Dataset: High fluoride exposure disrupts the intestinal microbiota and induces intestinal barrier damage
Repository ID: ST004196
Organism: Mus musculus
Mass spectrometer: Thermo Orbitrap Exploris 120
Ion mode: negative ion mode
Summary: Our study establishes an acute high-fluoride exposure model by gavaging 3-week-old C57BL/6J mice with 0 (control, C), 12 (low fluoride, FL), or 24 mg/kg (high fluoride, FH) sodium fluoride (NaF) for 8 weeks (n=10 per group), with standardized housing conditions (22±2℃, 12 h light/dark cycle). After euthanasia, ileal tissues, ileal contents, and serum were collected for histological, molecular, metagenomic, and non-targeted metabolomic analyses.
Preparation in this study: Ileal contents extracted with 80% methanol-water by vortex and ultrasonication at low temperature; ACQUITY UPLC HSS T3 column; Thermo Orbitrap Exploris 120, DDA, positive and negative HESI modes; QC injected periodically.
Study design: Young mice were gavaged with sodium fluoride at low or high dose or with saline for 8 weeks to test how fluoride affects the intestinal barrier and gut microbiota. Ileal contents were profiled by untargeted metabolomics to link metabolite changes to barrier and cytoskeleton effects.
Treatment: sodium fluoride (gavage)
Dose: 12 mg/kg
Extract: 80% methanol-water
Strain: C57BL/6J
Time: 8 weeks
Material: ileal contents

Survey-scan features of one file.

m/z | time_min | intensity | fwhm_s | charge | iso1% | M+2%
607.348 | 4.86 | 7.5e5 | 2 | 1 | 42 | -
214.859 | 4.86 | 6.3e5 | 11 | - | - | -
631.347 | 4.86 | 5.1e5 | 3 | 1 | 55 | -
494.333 | 4.86 | 4.7e5 | 2 | - | - | -
475.305 | 4.86 | 4.5e5 | 3 | - | - | -
389.269 | 4.86 | 4.0e5 | 3 | - | - | -
217.853 | 4.86 | 1.1e6 | 10 | - | - | -
466.307 | 4.86 | 9.9e5 | 11 | - | - | -
135.894 | 4.86 | 6.5e5 | 11 | - | - | -
522.325 | 4.86 | 5.0e5 | 3 | - | - | -
525.342 | 4.86 | 3.8e5 | 5 | - | - | -
795.540 | 4.87 | 1.2e6 | 3 | 1 | 60 | -
736.518 | 4.87 | 6.9e5 | 10 | - | - | -
511.325 | 4.87 | 5.6e5 | 2 | 1 | 40 | -
571.293 | 4.87 | 5.3e5 | 11 | - | - | -
293.177 | 4.87 | 3.9e5 | 3 | - | - | -
465.321 | 4.87 | 2.3e6 | 2 | 1 | 32 | -
473.252 | 4.87 | 1.4e6 | 6 | - | - | -
485.290 | 4.87 | 1.1e6 | 2 | - | - | -
506.348 | 4.87 | 9.8e5 | 2 | 1 | 30 | -
553.193 | 4.87 | 9.3e5 | 6 | 1 | 32 | 34
605.114 | 4.87 | 8.9e5 | 2 | 1 | 49 | -
199.805 | 4.87 | 7.3e5 | 10 | - | - | -
503.258 | 4.87 | 3.7e5 | 1 | - | - | -
468.259 | 4.88 | 3.0e6 | 2 | 1 | 27 | -
847.511 | 4.88 | 1.4e6 | 1 | 1 | 50 | -
90.171 | 4.88 | 9.5e5 | 2 | - | - | -
521.205 | 4.88 | 7.4e5 | 1 | 1 | 32 | -
534.284 | 4.88 | 5.5e5 | 5 | - | - | -
200.858 | 4.88 | 5.0e5 | 11 | - | - | -
565.246 | 4.88 | 4.7e5 | 2 | - | - | -
90.283 | 4.88 | 4.6e5 | 2 | - | - | -
535.290 | 4.88 | 4.4e5 | 3 | - | - | -
481.298 | 4.88 | 4.3e5 | 6 | - | - | -
112.818 | 4.88 | 4.0e5 | 2 | - | - | -
90.395 | 4.88 | 1.8e6 | 1 | - | - | -
849.524 | 4.88 | 1.7e6 | 1 | 1 | 49 | -
423.274 | 4.88 | 9.1e5 | 2 | - | - | -
555.211 | 4.88 | 8.1e5 | 1 | - | - | -
514.285 | 4.88 | 7.2e5 | 5 | - | - | -
528.271 | 4.88 | 7.0e5 | 2 | - | - | -
877.580 | 4.88 | 7.0e5 | 1 | - | - | -
478.337 | 4.88 | 5.5e5 | 1 | - | - | -
396.184 | 4.88 | 5.4e5 | 3 | - | - | -
471.310 | 4.88 | 3.1e6 | 1 | 1 | 38 | -
871.590 | 4.88 | 2.2e6 | 3 | 1 | 55 | -
961.621 | 4.88 | 1.5e6 | 3 | - | - | -
607.130 | 4.88 | 8.5e5 | 2 | 1 | 39 | -
385.306 | 4.88 | 6.6e5 | 1 | - | - | -
934.498 | 4.89 | 1.0e6 | 1 | - | - | -
939.583 | 4.89 | 9.7e5 | 1 | - | - | -
146.922 | 4.90 | 6.2e5 | 5 | - | - | -
879.528 | 4.90 | 3.2e6 | 5 | - | - | -
527.219 | 4.90 | 2.2e6 | 5 | - | - | -
816.699 | 4.90 | 1.8e6 | 3 | - | - | -
90.953 | 4.90 | 1.6e6 | 2 | - | - | -
204.145 | 4.90 | 1.4e6 | 3 | - | - | -
237.113 | 4.90 | 1.1e6 | 3 | - | - | -
267.159 | 4.90 | 9.8e5 | 4 | - | - | -
203.894 | 4.91 | 2.6e6 | 3 | - | - | -
817.492 | 4.91 | 1.5e6 | 3 | - | - | -
423.183 | 4.91 | 1.1e6 | 5 | - | - | -
203.888 | 4.91 | 7.7e5 | 4 | - | - | -
102.932 | 4.91 | 1.1e6 | 4 | - | - | -
818.626 | 4.91 | 8.6e5 | 2 | - | - | -
239.059 | 4.91 | 8.3e5 | 1 | - | - | -
855.550 | 4.91 | 7.8e5 | 4 | - | - | -
133.923 | 4.91 | 7.2e5 | 1 | - | - | -
483.295 | 4.91 | 4.7e5 | 3 | - | - | -
505.210 | 4.92 | 1.8e6 | 4 | - | - | -
99.926 | 4.92 | 6.8e5 | 3 | - | - | -
90.395 | 4.92 | 2.7e6 | 4 | - | - | -
112.937 | 4.92 | 6.6e5 | 3 | - | - | -
888.625 | 4.93 | 6.9e5 | 2 | - | - | -
932.582 | 4.93 | 5.5e5 | 3 | - | - | -
933.497 | 4.93 | 2.0e6 | 2 | 1 | 49 | -
880.533 | 4.93 | 1.7e6 | 5 | - | - | -
915.489 | 4.93 | 1.4e6 | 5 | 1 | 73 | -
523.220 | 4.93 | 1.4e6 | 5 | - | - | -
893.573 | 4.93 | 1.2e6 | 3 | - | - | -
113.322 | 4.93 | 1.0e6 | 4 | - | - | -
909.607 | 4.93 | 1.0e6 | 3 | - | - | -
872.595 | 4.93 | 8.1e5 | 2 | - | - | -
113.320 | 4.93 | 6.3e5 | 5 | - | - | -
399.183 | 4.93 | 5.4e5 | 2 | - | - | -
854.541 | 4.94 | 2.0e6 | 4 | - | - | -
498.289 | 4.94 | 6.9e5 | 5 | - | - | -
506.192 | 4.94 | 6.1e5 | 3 | - | - | -
94.617 | 4.94 | 4.1e5 | 2 | - | - | -
837.549 | 4.94 | 3.0e6 | 5 | 1 | 63 | 23
887.622 | 4.94 | 1.0e6 | 2 | - | - | -
795.537 | 4.94 | 6.3e5 | 3 | - | - | -
75.009 | 4.95 | 1.7e6 | 63 | - | - | -
503.257 | 4.95 | 1.3e6 | 2 | - | - | -
935.553 | 4.95 | 1.1e6 | 6 | 1 | 54 | -
895.592 | 4.95 | 1.1e6 | 5 | - | - | -
917.493 | 4.95 | 6.4e5 | 1 | - | - | -
565.246 | 4.95 | 1.4e6 | 3 | - | - | -
607.129 | 4.95 | 1.2e6 | 2 | 1 | 39 | -
501.321 | 4.95 | 1.0e6 | 6 | - | - | -
